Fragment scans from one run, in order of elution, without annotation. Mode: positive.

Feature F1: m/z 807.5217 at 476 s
- [807.523,999]
- [496.301,119]
- [773.186,89]
- [804.491,83]
- [157.039,82]
- [553.304,76]
- [495.294,72]
- [775.179,70]
- [497.310,69]
- [767.252,68]
- [805.510,66]
- [769.158,65]
- [769.224,64]
- [772.212,64]
- [803.181,58]
- [805.170,57]
- [553.253,56]
- [555.289,56]

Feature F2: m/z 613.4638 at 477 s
- [613.463,999]
- [610.271,329]
- [611.276,181]
- [476.212,60]
- [532.245,53]
- [551.259,48]
- [203.052,46]
- [475.208,45]
- [392.093,44]
- [505.257,41]
- [516.246,40]
- [451.350,39]
- [310.218,39]
- [522.257,39]
- [578.254,38]
- [611.422,36]
- [609.273,34]
- [478.231,34]

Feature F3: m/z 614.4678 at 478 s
- [614.468,999]
- [611.280,315]
- [612.276,281]
- [268.204,113]
- [610.274,87]
- [612.915,75]
- [533.255,75]
- [552.266,72]
- [593.270,69]
- [507.211,69]
- [437.400,66]
- [487.239,66]
- [612.417,63]
- [551.246,60]
- [519.242,50]
- [612.343,50]
- [315.099,49]
- [611.471,47]

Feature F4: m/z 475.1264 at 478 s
- [247.077,999]
- [446.117,400]
- [249.074,380]
- [448.113,366]
- [475.124,354]
- [473.130,262]
- [450.118,222]
- [141.045,203]
- [345.055,196]
- [472.336,178]
- [115.035,169]
- [109.076,167]
- [405.067,155]
- [248.084,130]
- [449.118,128]
- [250.077,126]
- [451.108,120]
- [105.070,107]

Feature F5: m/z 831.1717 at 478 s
- [831.166,999]
- [829.169,849]
- [827.549,547]
- [313.277,357]
- [828.174,343]
- [351.256,267]
- [793.200,260]
- [797.201,245]
- [589.478,231]
- [239.235,182]
- [795.190,175]
- [827.186,170]
- [794.198,151]
- [793.148,141]
- [829.518,139]
- [828.552,138]
- [829.295,134]
- [829.353,127]

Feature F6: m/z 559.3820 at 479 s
- [559.382,999]
- [513.370,121]
- [205.107,101]
- [557.286,95]
- [253.214,93]
- [541.396,92]
- [534.270,72]
- [404.089,70]
- [557.190,70]
- [382.933,67]
- [390.153,67]
- [407.228,67]
- [143.083,65]
- [224.112,65]
- [556.314,65]
- [158.978,64]
- [414.388,64]
- [473.308,64]

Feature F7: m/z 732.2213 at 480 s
- [732.216,999]
- [295.135,481]
- [730.223,423]
- [297.130,361]
- [236.096,279]
- [474.165,227]
- [238.093,204]
- [729.146,202]
- [331.112,190]
- [476.166,158]
- [549.420,156]
- [730.142,149]
- [348.166,139]
- [309.143,137]
- [333.107,137]
- [384.133,118]
- [144.068,108]
- [729.241,108]

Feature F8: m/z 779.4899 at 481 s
- [779.492,999]
- [469.272,266]
- [551.275,105]
- [775.544,93]
- [178.063,84]
- [195.135,79]
- [513.266,78]
- [333.201,77]
- [441.243,75]
- [470.276,70]
- [313.269,62]
- [747.231,62]
- [776.289,62]
- [777.187,62]
- [777.572,60]
- [777.476,52]
- [760.116,51]
- [335.262,50]

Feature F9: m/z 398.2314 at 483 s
- [398.232,999]
- [349.169,358]
- [331.158,235]
- [367.179,120]
- [350.164,103]
- [285.240,87]
- [247.094,80]
- [385.189,51]
- [173.132,50]
- [211.207,50]
- [368.184,50]
- [332.160,45]
- [144.936,37]
- [166.059,37]
- [232.068,37]
- [284.092,36]
- [141.092,36]
- [206.110,36]

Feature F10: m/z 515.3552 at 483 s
- [515.352,999]
- [473.356,128]
- [512.226,120]
- [513.217,116]
- [154.199,106]
- [275.100,89]
- [346.132,89]
- [469.152,89]
- [482.139,89]
- [513.289,89]
- [107.089,88]
- [261.082,88]
- [379.917,88]
- [184.092,86]
- [105.073,84]
- [448.107,83]
- [483.354,83]
- [186.098,81]

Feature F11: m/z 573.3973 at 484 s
- [573.397,999]
- [268.206,210]
- [285.241,144]
- [559.440,105]
- [571.412,92]
- [127.042,79]
- [571.369,77]
- [191.142,73]
- [234.222,64]
- [570.412,64]
- [124.119,63]
- [229.169,63]
- [558.407,63]
- [416.124,62]
- [155.070,59]
- [179.183,59]
- [271.242,58]
- [562.294,58]

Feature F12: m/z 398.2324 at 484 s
- [398.232,999]
- [349.169,324]
- [331.159,259]
- [367.180,142]
- [285.241,85]
- [351.167,65]
- [210.056,62]
- [139.010,59]
- [313.154,54]
- [350.167,53]
- [392.144,48]
- [259.054,45]
- [275.123,44]
- [201.147,43]
- [385.190,43]
- [165.132,41]
- [171.120,41]
- [194.155,41]

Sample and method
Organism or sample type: Cyanobacteria
Acquired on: maXis
Preparation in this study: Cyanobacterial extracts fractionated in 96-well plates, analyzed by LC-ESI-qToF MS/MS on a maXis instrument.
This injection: method: LC-ESI-qToF MS/MS, maXis
Dataset: Cyanobacteria
